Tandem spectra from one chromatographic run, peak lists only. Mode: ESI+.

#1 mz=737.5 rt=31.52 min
737.5 (999), 438.2 (699), 438.2 (590), 437.2 (461), 382.1 (331), 499.3 (285), 573.1 (264), 524.9 (248), 579.8 (243), 323.2 (233), 489.2 (228), 531.6 (228), 634.6 (228), 733.4 (228), 528.8 (223), 321.2 (217), 412.9 (217), 253.2 (212), 656.3 (212), 735.0 (207), 735.4 (207), 735.5 (197), 221.6 (191), 305.4 (186), 439.2 (176), 643.7 (176), 513.2 (166), 708.1 (166), 245.9 (160), 737.6 (155), 90.0 (145), 559.8 (145), 674.7 (145), 678.8 (145), 666.7 (140), 723.3 (140)

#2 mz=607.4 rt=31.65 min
607.4 (999), 400.0 (822), 279.1 (809), 216.9 (771), 505.8 (645), 396.2 (632), 309.7 (607), 588.7 (607), 345.2 (594), 591.3 (569), 231.0 (557), 537.7 (557), 305.1 (544), 245.5 (531), 488.8 (531), 570.5 (531), 177.1 (519), 308.1 (519), 502.2 (519), 529.4 (506), 552.1 (506), 383.2 (493), 511.2 (493), 559.1 (480), 595.9 (480), 430.3 (468), 434.7 (455), 456.2 (455), 605.8 (455), 459.8 (443), 386.2 (430), 449.8 (430), 466.8 (430), 574.3 (430), 438.2 (405), 605.4 (379)

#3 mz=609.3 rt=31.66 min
609.4 (999), 607.4 (870), 375.2 (653), 561.9 (603), 355.2 (583), 338.1 (573), 511.3 (573), 178.0 (524), 255.2 (504), 427.2 (485), 375.1 (465), 561.2 (455), 414.5 (445), 471.3 (445), 435.0 (425), 436.1 (415), 479.0 (415), 609.3 (415), 235.6 (406), 559.3 (406), 389.0 (395), 434.7 (395), 553.7 (395), 541.7 (366), 425.2 (356), 307.0 (346), 434.2 (346), 437.2 (346), 486.2 (346), 532.8 (346), 174.9 (336), 432.8 (336), 300.6 (326), 571.2 (326), 436.5 (316), 498.6 (316)

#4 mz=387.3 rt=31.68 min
387.3 (999), 113.2 (603), 173.2 (603), 301.2 (583), 281.0 (572), 294.9 (572), 329.9 (572), 119.1 (562), 370.2 (562), 341.1 (552), 351.1 (500), 368.4 (500), 384.3 (500), 355.0 (489), 341.2 (479), 345.2 (479), 243.1 (468), 197.9 (458), 252.1 (448), 333.3 (448), 293.9 (437), 341.1 (437), 235.1 (427), 236.6 (427), 337.9 (416), 339.2 (416), 141.0 (406), 149.0 (406), 188.1 (395), 297.3 (395), 387.4 (395), 227.1 (385), 320.1 (385), 355.2 (385), 197.1 (364), 296.3 (364)

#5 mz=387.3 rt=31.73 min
387.3 (999), 339.2 (277), 247.5 (272), 208.6 (263), 182.1 (249), 357.6 (244), 127.6 (235), 260.1 (235), 363.2 (230), 297.3 (225), 368.3 (225), 339.8 (220), 347.9 (220), 308.6 (216), 328.9 (216), 338.4 (211), 346.8 (211), 351.3 (211), 145.1 (206), 172.0 (206), 247.2 (206), 274.2 (206), 236.7 (202), 258.1 (202), 358.9 (197), 369.9 (197), 207.6 (188), 363.2 (188), 371.3 (174), 209.3 (169), 310.1 (169), 383.9 (164), 168.7 (155), 385.2 (155), 368.4 (150), 284.0 (145)

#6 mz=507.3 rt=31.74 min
437.2 (999), 507.3 (708), 438.2 (512), 396.8 (405), 312.7 (354), 302.2 (335), 343.2 (329), 441.6 (329), 185.1 (322), 507.6 (303), 310.2 (297), 480.1 (285), 453.2 (278), 323.2 (272), 491.0 (272), 439.9 (266), 373.2 (259), 249.2 (253), 505.2 (253), 115.1 (247), 287.2 (247), 372.0 (247), 250.2 (240), 303.1 (234), 394.0 (234), 464.9 (234), 504.8 (234), 304.9 (221), 354.0 (221), 161.0 (215), 310.9 (215), 331.3 (215), 262.1 (209), 323.1 (209), 336.1 (209), 424.1 (209)

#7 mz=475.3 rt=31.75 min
475.3 (999), 465.7 (197), 473.3 (191), 473.4 (188), 442.5 (180), 198.1 (176), 329.1 (176), 432.7 (174), 257.6 (170), 251.5 (165), 437.2 (165), 137.0 (161), 135.1 (155), 277.1 (155), 143.0 (144), 406.1 (144), 475.4 (144), 127.2 (141), 458.8 (138), 440.9 (135), 408.2 (129), 475.2 (129), 106.4 (126), 367.3 (126), 413.5 (123), 177.1 (120), 181.1 (120), 427.3 (120), 414.5 (117), 414.9 (117), 472.7 (114), 54.2 (111), 280.9 (111), 472.3 (111), 473.2 (111), 208.1 (105)

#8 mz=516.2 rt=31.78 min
373.1 (999), 188.1 (833), 444.3 (833), 516.3 (777), 498.4 (763), 284.0 (749), 450.5 (749), 309.2 (721), 244.0 (708), 241.8 (694), 266.0 (680), 516.4 (652), 163.1 (638), 259.1 (638), 487.8 (638), 209.1 (624), 300.1 (624), 415.2 (624), 471.8 (624), 159.9 (611), 218.0 (611), 477.0 (611), 125.0 (597), 448.5 (597), 282.8 (583), 463.9 (583), 261.0 (569), 462.8 (569), 147.1 (555), 243.0 (555), 382.1 (555), 467.3 (541), 202.0 (527), 224.0 (527), 485.8 (527), 253.1 (513)

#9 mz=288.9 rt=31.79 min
135.1 (999), 267.2 (921), 228.9 (906), 195.1 (890), 221.9 (859), 245.9 (859), 170.0 (843), 242.9 (843), 268.4 (827), 137.0 (812), 236.1 (796), 247.1 (796), 61.8 (765), 47.6 (749), 107.1 (734), 197.1 (734), 257.1 (734), 111.0 (718), 245.6 (718), 145.1 (703), 129.0 (687), 176.2 (687), 227.1 (687), 247.1 (687), 266.9 (687), 120.0 (671), 160.0 (671), 228.1 (671), 247.9 (671), 193.2 (640), 287.2 (640), 169.6 (624), 289.2 (609), 169.1 (593), 196.0 (593), 230.9 (593)

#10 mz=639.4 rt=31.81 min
639.4 (999), 299.9 (629), 514.1 (579), 119.1 (529), 577.4 (529), 434.7 (509), 579.6 (500), 551.8 (480), 597.5 (470), 614.4 (470), 575.8 (430), 502.8 (420), 515.3 (420), 636.6 (410), 572.8 (400), 623.0 (400), 130.0 (390), 369.3 (390), 434.8 (390), 542.0 (380), 598.1 (380), 602.7 (380), 635.0 (370), 639.5 (370), 313.1 (350), 595.8 (350), 636.3 (350), 438.2 (340), 637.4 (340), 211.1 (310), 480.8 (310), 639.7 (310), 634.7 (300), 280.1 (290), 595.3 (280), 605.9 (280)

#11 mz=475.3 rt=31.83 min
475.3 (999), 465.6 (210), 129.1 (197), 437.2 (193), 388.9 (170), 378.8 (167), 265.9 (160), 458.8 (157), 155.0 (154), 200.1 (154), 256.5 (154), 411.2 (154), 209.1 (147), 254.9 (147), 327.8 (147), 374.8 (141), 392.4 (141), 473.3 (141), 265.1 (138), 170.0 (131), 417.1 (131), 453.2 (131), 455.2 (131), 153.0 (128), 247.1 (128), 458.4 (128), 475.4 (128), 128.4 (124), 137.7 (124), 258.1 (124), 457.4 (124), 332.8 (121), 407.2 (118), 447.1 (118), 472.3 (115), 447.9 (105)

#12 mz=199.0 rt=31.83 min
175.0 (999), 149.0 (772), 199.0 (754), 151.0 (607), 159.0 (595), 139.0 (558), 174.5 (441), 133.0 (392), 177.0 (362), 171.2 (355), 165.5 (337), 130.5 (331), 156.0 (306), 138.9 (300), 134.0 (294), 146.0 (294), 151.0 (294), 49.7 (288), 60.6 (288), 157.0 (288), 46.7 (282), 161.0 (270), 53.3 (264), 197.1 (264), 188.1 (251), 162.9 (245), 179.0 (245), 130.0 (239), 177.0 (239), 199.0 (239), 116.1 (227), 148.1 (227), 81.7 (221), 133.0 (221), 183.1 (221), 176.0 (215)

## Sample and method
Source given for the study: mouse
MS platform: maXis
Title: Autism MIA mouse model 20140808
